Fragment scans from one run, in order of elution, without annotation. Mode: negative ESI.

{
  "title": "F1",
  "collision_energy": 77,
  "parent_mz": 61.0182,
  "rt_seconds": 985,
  "x": [60.993, 61.018],
  "RelativeIntensity": [1, 100]
}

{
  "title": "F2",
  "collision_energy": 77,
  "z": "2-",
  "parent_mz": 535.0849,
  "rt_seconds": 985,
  "x": [142.743, 270.742, 587.008, 885.542],
  "RelativeIntensity": [93, 100, 90, 95]
}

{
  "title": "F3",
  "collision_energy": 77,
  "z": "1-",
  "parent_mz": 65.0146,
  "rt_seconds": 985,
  "x": [45.706, 65.015],
  "RelativeIntensity": [4, 100]
}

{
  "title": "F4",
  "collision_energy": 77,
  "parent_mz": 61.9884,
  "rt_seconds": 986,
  "x": [45.994, 61.988],
  "RelativeIntensity": [6, 100]
}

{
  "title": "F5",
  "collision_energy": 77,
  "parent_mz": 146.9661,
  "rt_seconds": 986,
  "x": [46.714, 61.988, 88.589, 96.942, 111.415],
  "RelativeIntensity": [7, 100, 6, 6, 6]
}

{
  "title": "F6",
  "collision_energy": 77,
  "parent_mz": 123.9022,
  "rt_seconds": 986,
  "x": [94.031, 108.079, 123.902],
  "RelativeIntensity": [18, 11, 100]
}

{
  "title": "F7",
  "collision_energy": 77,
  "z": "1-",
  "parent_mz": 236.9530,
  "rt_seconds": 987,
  "x": [76.970, 99.926, 100.934, 116.929, 194.982, 199.840],
  "RelativeIntensity": [4, 28, 6, 100, 3, 3]
}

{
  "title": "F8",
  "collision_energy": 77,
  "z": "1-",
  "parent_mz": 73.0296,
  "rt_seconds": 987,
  "x": [72.993, 73.030, 73.073],
  "RelativeIntensity": [5, 100, 4]
}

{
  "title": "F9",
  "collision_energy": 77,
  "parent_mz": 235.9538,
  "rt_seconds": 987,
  "x": [50.164, 57.677, 59.014, 94.815, 112.263],
  "RelativeIntensity": [49, 51, 100, 55, 52]
}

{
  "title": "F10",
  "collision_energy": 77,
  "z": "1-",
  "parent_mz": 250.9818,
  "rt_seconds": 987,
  "x": [61.204, 62.528, 63.701, 100.628, 119.030, 165.463, 174.311, 196.995],
  "RelativeIntensity": [75, 83, 89, 74, 82, 79, 95, 100]
}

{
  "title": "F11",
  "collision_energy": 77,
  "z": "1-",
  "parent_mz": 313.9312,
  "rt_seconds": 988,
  "x": [61.988, 95.837, 115.836, 160.650, 177.487, 295.095],
  "RelativeIntensity": [100, 7, 8, 7, 8, 7]
}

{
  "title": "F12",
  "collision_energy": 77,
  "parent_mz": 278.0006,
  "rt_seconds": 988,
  "x": [62.839, 76.917, 88.044, 110.541, 170.408, 187.272, 226.349],
  "RelativeIntensity": [94, 90, 76, 100, 86, 86, 77]
}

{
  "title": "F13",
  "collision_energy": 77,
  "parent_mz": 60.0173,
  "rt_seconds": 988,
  "x": [59.986, 60.017],
  "RelativeIntensity": [1, 100]
}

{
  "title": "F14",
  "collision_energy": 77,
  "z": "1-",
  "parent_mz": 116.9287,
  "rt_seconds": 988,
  "x": [73.030, 92.046, 99.926, 116.929],
  "RelativeIntensity": [6, 1, 35, 100]
}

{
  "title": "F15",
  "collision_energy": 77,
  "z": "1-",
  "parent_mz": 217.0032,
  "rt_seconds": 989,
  "x": [59.014, 79.309, 81.427, 90.649, 106.630, 139.470, 152.582, 174.993, 176.851],
  "RelativeIntensity": [100, 9, 9, 8, 9, 8, 11, 12, 9]
}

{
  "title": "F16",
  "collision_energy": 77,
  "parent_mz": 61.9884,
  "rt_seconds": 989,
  "x": [45.994, 61.988],
  "RelativeIntensity": [7, 100]
}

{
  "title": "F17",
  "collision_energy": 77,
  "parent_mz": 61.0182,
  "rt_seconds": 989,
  "x": [60.993, 61.018],
  "RelativeIntensity": [1, 100]
}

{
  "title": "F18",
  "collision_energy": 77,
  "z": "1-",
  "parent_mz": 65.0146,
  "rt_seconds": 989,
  "x": [65.015],
  "RelativeIntensity": [100]
}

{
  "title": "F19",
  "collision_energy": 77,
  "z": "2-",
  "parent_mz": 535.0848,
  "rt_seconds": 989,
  "x": [122.222, 128.036, 268.233, 310.458, 389.695, 421.139],
  "RelativeIntensity": [87, 78, 89, 80, 73, 100]
}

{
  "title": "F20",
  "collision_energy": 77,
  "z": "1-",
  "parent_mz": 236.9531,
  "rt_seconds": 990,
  "x": [60.971, 99.926, 100.934, 116.929, 162.919, 177.905],
  "RelativeIntensity": [3, 36, 4, 100, 4, 3]
}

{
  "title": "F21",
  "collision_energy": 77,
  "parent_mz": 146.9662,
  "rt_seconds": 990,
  "x": [61.989, 75.051, 101.059, 121.928, 132.906],
  "RelativeIntensity": [100, 7, 7, 7, 6]
}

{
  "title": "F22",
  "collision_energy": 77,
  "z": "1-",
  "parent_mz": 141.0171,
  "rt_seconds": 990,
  "x": [41.993, 59.014, 64.023],
  "RelativeIntensity": [1, 100, 1]
}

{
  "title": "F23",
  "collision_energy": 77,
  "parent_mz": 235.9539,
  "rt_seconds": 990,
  "x": [59.014, 60.944, 82.977, 183.003, 213.071],
  "RelativeIntensity": [100, 66, 73, 63, 63]
}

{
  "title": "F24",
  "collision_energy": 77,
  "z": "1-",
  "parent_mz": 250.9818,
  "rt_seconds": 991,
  "x": [53.639, 66.136, 71.857, 137.575, 243.625],
  "RelativeIntensity": [99, 99, 100, 95, 93]
}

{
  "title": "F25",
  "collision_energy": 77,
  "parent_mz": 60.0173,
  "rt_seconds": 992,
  "x": [60.017],
  "RelativeIntensity": [100]
}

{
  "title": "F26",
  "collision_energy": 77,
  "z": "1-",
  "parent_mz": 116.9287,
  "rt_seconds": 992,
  "x": [73.030, 99.926, 116.929],
  "RelativeIntensity": [4, 36, 100]
}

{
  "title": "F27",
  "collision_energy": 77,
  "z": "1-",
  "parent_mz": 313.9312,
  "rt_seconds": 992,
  "x": [61.989, 62.519, 65.354, 78.842, 82.152, 133.448, 140.651, 237.908],
  "RelativeIntensity": [100, 7, 8, 9, 7, 7, 7, 8]
}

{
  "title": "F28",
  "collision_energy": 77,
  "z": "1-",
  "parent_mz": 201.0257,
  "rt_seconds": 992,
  "x": [49.139, 59.014, 86.478, 124.037, 153.605, 154.977, 192.409],
  "RelativeIntensity": [8, 100, 10, 8, 9, 9, 7]
}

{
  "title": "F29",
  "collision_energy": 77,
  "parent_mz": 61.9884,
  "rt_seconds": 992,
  "x": [45.994, 61.988],
  "RelativeIntensity": [7, 100]
}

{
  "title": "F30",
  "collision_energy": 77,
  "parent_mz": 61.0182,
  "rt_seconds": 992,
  "x": [48.944, 61.018],
  "RelativeIntensity": [1, 100]
}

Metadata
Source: Escherichia coli
Instrument: Thermo Orbitrap Exploris 240
Treatment: untreated growth control
Material: bacterial cell pellet
Time: 4 h
Strain: clinical isolate
Data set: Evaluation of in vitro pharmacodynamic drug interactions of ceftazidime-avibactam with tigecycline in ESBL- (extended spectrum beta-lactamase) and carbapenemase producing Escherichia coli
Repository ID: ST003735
